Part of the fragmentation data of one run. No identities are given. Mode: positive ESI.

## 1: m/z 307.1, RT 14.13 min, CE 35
[
    218.0   100
    217.0   47
    179.0   6
    178.0   4
]

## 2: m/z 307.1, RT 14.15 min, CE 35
[
    217.0   100
    178.0   7
]

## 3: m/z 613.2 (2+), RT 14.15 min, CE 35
[
    595.1   16
    538.1   4
    484.1   100
    466.1   8
    409.2   6
    355.2   73
    211.1   2
]

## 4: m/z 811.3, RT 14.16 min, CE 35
[
    505.1   100
]

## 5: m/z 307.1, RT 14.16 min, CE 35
[
    218.0   100
    217.0   40
    179.1   5
    178.0   5
]

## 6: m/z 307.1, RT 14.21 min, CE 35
[
    218.1   100
    217.0   45
    178.9   6
    178.0   4
]

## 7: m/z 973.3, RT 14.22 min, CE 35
[
    793.9   100
]

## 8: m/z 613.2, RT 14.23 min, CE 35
[
    597.5   9
    596.2   11
    552.3   3
    509.3   4
    485.1   100
    484.1   9
    379.9   11
    356.2   32
    355.1   42
    343.0   4
    274.4   6
    268.8   6
    256.1   2
    235.1   7
    232.0   6
    216.7   3
]

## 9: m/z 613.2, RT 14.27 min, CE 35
[
    596.1   39
    508.9   16
    485.2   100
    484.0   42
    466.9   4
    433.7   4
    409.2   4
    379.8   14
    356.2   79
    355.2   35
    337.3   8
    323.9   3
    307.9   10
    273.8   2
    250.8   13
    217.2   7
    210.8   5
    199.9   7
]

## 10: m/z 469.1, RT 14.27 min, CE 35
[
    451.1   100
    433.0   2
    415.0   4
    385.0   3
    379.0   95
    361.2   51
    343.1   5
    325.2   6
    295.2   2
    274.1   43
    256.0   3
    238.0   4
    178.0   6
]

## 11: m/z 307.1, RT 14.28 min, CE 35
[
    219.0   28
    218.0   13
    217.0   100
    180.0   7
]

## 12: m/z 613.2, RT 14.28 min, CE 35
[
    597.1   31
    571.1   2
    540.3   8
    516.1   12
    486.2   100
    485.0   16
    484.1   7
    418.3   3
    411.1   5
    384.3   3
    380.9   4
    372.0   3
    357.0   64
    356.4   7
    333.4   5
    308.4   2
    307.1   3
    251.0   5
    199.0   5
]

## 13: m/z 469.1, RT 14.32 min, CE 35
[
    451.0   100
    433.0   3
    415.1   4
    385.1   2
    379.1   89
    361.1   58
    343.2   4
    325.2   8
    274.0   39
    256.1   5
    238.1   5
    178.0   6
]

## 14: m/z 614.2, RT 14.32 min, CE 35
[
    596.2   33
    539.1   10
    509.4   21
    485.2   64
    484.0   40
    467.4   12
    423.2   3
    410.4   8
    380.1   15
    374.1   6
    356.1   100
    355.2   43
    331.7   8
    307.4   5
    251.1   5
    177.0   5
]

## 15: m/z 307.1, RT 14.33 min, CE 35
[
    219.0   28
    218.0   14
    217.0   100
    180.0   8
]

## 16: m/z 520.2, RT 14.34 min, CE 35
[
    358.1   10
    331.9   9
    306.4   5
    298.4   5
    296.5   3
    284.6   3
    281.3   3
    270.4   5
    269.2   4
    245.0   7
    177.9   100
]

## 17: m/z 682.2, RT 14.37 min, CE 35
[
    663.9   3
    519.9   100
    519.1   6
    501.7   14
    486.9   5
    342.8   12
    340.1   16
    339.4   8
    324.9   26
    306.8   3
    288.9   7
    259.1   3
    253.0   4
]

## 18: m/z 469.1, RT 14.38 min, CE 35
[
    451.0   100
    433.0   3
    415.0   4
    385.2   3
    379.2   91
    361.1   47
    343.1   4
    325.2   7
    274.0   37
    256.0   4
    238.1   6
    178.0   6
]

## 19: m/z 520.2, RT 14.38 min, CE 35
[
    502.1   8
    430.1   4
    428.4   3
    405.3   7
    340.2   3
    297.8   3
    296.8   3
    270.2   2
    178.0   100
    159.9   7
]

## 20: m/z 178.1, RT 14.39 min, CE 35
[
    160.0   30
    113.9   6
    87.8   100
]

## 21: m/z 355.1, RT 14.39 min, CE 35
[
    346.9   2
    337.1   3
    331.2   4
    313.1   9
    282.3   4
    274.0   5
    268.1   4
    267.0   5
    265.1   3
    178.0   100
    113.9   4
    107.8   4
]

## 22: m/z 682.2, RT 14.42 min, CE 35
[
    664.0   4
    591.5   3
    519.8   100
    501.8   14
    487.0   3
    342.8   11
    339.8   21
    325.0   23
    288.9   7
    271.1   3
]

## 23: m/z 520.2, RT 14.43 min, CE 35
[
    178.0   100
    159.9   3
]

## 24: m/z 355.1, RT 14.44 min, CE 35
[
    338.2   2
    337.0   3
    331.2   2
    313.2   3
    295.1   2
    273.9   3
    268.1   4
    267.2   3
    265.0   9
    178.0   100
    159.9   3
    107.9   3
]

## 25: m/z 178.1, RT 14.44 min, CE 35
[
    159.9   30
    113.9   6
    87.8   100
]

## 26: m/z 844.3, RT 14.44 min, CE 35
[
    825.9   9
    682.5   2
    681.9   100
    664.1   6
    519.8   19
    505.0   4
    501.9   14
    486.7   5
    342.7   5
    339.8   20
    325.0   43
    289.1   5
]

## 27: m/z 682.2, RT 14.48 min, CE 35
[
    663.6   3
    547.8   3
    519.8   100
    501.7   19
    501.0   4
    486.7   2
    343.0   8
    342.4   4
    339.8   25
    324.9   29
    304.0   2
    288.9   9
    271.1   2
    259.0   3
]

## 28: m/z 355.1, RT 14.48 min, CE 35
[
    337.2   4
    331.1   2
    264.9   3
    178.0   100
    159.9   4
]

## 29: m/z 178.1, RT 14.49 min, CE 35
[
    159.9   30
    131.9   2
    113.9   5
    87.8   100
]

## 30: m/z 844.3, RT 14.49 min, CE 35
[
    835.4   6
    825.9   19
    681.9   100
    663.9   33
    540.3   2
    519.8   65
    518.2   4
    504.2   10
    501.7   15
    486.8   12
    402.1   3
    339.6   10
    338.9   2
    325.0   99
    307.8   6
    307.1   4
    289.2   10
    271.0   6
    258.7   5
]

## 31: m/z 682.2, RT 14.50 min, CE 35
[
    664.8   30
    664.2   12
    636.8   9
    590.8   22
    547.3   12
    527.0   7
    520.7   96
    519.8   100
    502.8   77
    501.8   4
    501.1   5
    461.1   5
    431.0   24
    400.7   9
    375.3   10
    366.2   13
    325.9   77
    288.8   6
    260.8   11
    259.6   7
    253.1   5
    206.2   7
]

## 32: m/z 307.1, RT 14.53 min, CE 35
[
    217.0   100
    178.0   6
]

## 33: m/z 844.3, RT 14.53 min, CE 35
[
    826.3   3
    825.3   4
    797.6   2
    682.0   100
    681.3   10
    663.6   26
    542.4   3
    539.2   3
    538.4   6
    520.0   22
    519.4   7
    501.8   19
    486.8   12
    485.5   5
    342.9   15
    340.3   4
    339.6   15
    324.9   43
    288.8   12
    270.7   2
    258.7   11
    253.1   6
]

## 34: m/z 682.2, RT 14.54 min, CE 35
[
    665.5   9
    655.6   5
    592.8   4
    549.0   8
    546.6   5
    520.9   100
    519.6   42
    503.1   29
    502.0   17
    487.4   7
    486.6   11
    483.5   4
    443.7   9
    343.0   22
    340.8   11
    340.0   31
    325.1   11
    324.2   3
    265.6   9
    223.1   6
]

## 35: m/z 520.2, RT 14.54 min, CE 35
[
    503.1   9
    502.0   2
    446.9   7
    358.9   6
    340.8   2
    310.2   3
    307.0   3
    296.1   4
    179.0   43
    178.0   100
]

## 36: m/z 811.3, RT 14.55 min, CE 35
[
    766.8   28
    665.4   100
    633.6   12
    473.0   33
]

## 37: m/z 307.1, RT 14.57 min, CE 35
[
    217.0   100
    177.9   7
]

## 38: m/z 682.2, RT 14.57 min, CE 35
[
    667.1   11
    665.0   12
    663.8   6
    595.3   30
    554.2   11
    549.3   32
    521.1   53
    520.1   100
    519.2   6
    506.1   18
    502.9   10
    486.8   12
    357.5   5
    343.7   5
    342.7   6
    340.1   36
    339.5   12
    326.0   55
    324.9   22
    304.0   7
    289.0   9
    214.1   10
]

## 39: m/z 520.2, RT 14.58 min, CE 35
[
    502.9   22
    459.3   4
    386.9   4
    367.2   2
    348.8   3
    343.8   7
    340.7   5
    326.0   2
    296.5   4
    291.1   2
    270.3   4
    180.2   3
    179.0   100
    177.9   100
    174.7   3
    159.8   9
]

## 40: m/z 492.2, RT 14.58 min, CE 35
[
    474.1   6
    447.1   3
    402.0   3
    394.2   3
    386.9   2
    371.1   4
    363.3   7
    357.8   5
    356.8   5
    346.3   4
    345.7   7
    337.3   3
    306.2   10
    296.4   4
    238.2   3
    149.9   100
]

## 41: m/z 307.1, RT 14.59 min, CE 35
[
    290.0   3
    218.0   100
    217.0   49
    179.0   8
    178.0   5
]

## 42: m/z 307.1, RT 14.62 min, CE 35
[
    217.0   100
    178.0   7
]

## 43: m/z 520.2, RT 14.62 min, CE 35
[
    502.9   5
    497.3   7
    476.3   4
    452.9   2
    430.3   2
    428.9   4
    422.9   8
    408.6   3
    387.1   4
    382.0   3
    368.1   3
    359.1   3
    341.0   3
    338.9   10
    322.7   5
    298.3   2
    296.3   3
    268.4   2
    264.4   3
    178.9   70
    178.0   100
    160.0   11
]

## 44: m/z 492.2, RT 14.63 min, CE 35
[
    474.3   5
    469.1   6
    432.0   3
    430.2   2
    420.8   5
    402.2   4
    359.3   7
    358.2   2
    312.2   3
    309.4   2
    149.9   100
]

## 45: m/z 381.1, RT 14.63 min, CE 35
[
    363.1   37
    362.0   14
    320.9   6
    320.0   3
    318.8   6
    305.7   3
    291.1   100
    290.0   46
    289.1   59
    288.0   9
    273.1   5
    272.1   3
    257.9   4
    251.2   7
    243.0   3
    219.0   62
    216.9   4
    204.2   4
    200.9   94
    178.0   7
    175.0   8
    147.0   4
]

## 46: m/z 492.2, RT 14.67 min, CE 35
[
    474.6   3
    473.8   7
    402.4   3
    341.0   4
    314.1   6
    260.1   4
    253.1   2
    149.9   100
]

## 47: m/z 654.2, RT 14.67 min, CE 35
[
    491.9   23
    486.9   7
    486.0   2
    451.1   2
    342.9   22
    342.1   5
    324.9   100
    306.6   5
    288.9   41
    276.6   5
    270.8   6
    258.9   7
    253.1   5
]

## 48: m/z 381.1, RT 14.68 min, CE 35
[
    369.0   3
    362.9   55
    353.3   4
    345.1   10
    337.0   5
    335.1   5
    326.9   4
    323.0   3
    321.0   5
    306.1   3
    297.1   3
    291.0   100
    290.4   20
    289.1   33
    278.3   2
    272.5   7
    260.9   5
    232.2   5
    219.0   67
    200.9   60
    158.2   4
    150.1   3
]

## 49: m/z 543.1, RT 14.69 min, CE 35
[
    381.1   100
    363.2   16
]

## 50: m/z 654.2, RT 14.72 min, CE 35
[
    635.9   3
    491.9   20
    486.9   3
    473.9   7
    342.7   31
    324.9   100
    311.9   6
    306.9   4
    288.9   33
    270.9   12
    258.9   10
    253.0   4
    223.0   4
]

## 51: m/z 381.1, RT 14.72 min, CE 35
[
    363.1   35
    345.1   5
    337.0   4
    320.9   7
    316.7   4
    299.1   3
    290.9   100
    289.1   40
    277.1   3
    252.0   3
    218.9   77
    200.9   74
    188.8   2
    170.1   3
    150.2   5
    143.9   2
]

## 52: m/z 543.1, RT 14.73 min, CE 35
[
    452.0   3
    381.0   100
    363.2   21
]

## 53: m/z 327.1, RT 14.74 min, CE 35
[
    310.0   7
    309.0   31
    308.3   7
    304.1   3
    298.9   3
    290.7   4
    270.2   32
    269.2   11
    265.0   19
    250.9   36
    240.1   6
    220.6   4
    215.0   4
    212.1   6
    199.0   3
    178.0   100
    177.4   13
    175.0   6
    173.1   8
    154.8   3
    150.0   7
    133.0   11
]

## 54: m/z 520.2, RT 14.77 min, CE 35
[
    357.2   3
    177.9   100
    159.9   7
]

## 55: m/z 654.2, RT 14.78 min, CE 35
[
    636.1   4
    491.9   13
    486.7   5
    473.9   7
    342.8   23
    324.9   100
    312.1   6
    306.9   7
    288.8   26
    288.2   7
    276.6   2
    271.1   7
    258.9   6
    253.0   8
    223.0   5
]

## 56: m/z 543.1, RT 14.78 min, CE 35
[
    453.2   2
    452.1   3
    381.0   100
    363.1   27
]

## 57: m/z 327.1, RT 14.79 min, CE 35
[
    310.2   6
    309.0   14
    299.3   2
    290.4   4
    281.1   3
    273.1   3
    271.2   2
    270.2   17
    269.1   12
    265.0   11
    250.9   19
    236.9   3
    232.8   4
    217.1   2
    212.1   4
    177.9   100
    175.0   5
    173.0   3
    155.1   2
    133.0   9
    129.0   2
]

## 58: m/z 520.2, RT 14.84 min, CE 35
[
    339.6   3
    177.9   100
    160.0   4
]

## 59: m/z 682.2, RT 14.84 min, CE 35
[
    663.8   16
    638.2   3
    547.8   2
    519.9   100
    519.2   17
    502.3   2
    501.7   25
    486.8   7
    460.2   2
    357.5   6
    342.9   11
    339.9   21
    324.9   27
    288.9   7
]

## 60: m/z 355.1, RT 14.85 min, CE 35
[
    337.1   6
    331.2   3
    313.1   6
    267.0   2
    265.0   5
    177.9   100
    160.0   3
]

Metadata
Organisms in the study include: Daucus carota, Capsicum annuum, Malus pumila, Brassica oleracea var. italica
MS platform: LTQ-FT (Thermo Fisher Scientific)
Run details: organism: Allium cepa; tissue: peeled bulb; isolate: KDRI2022_SE62_KP012
Title: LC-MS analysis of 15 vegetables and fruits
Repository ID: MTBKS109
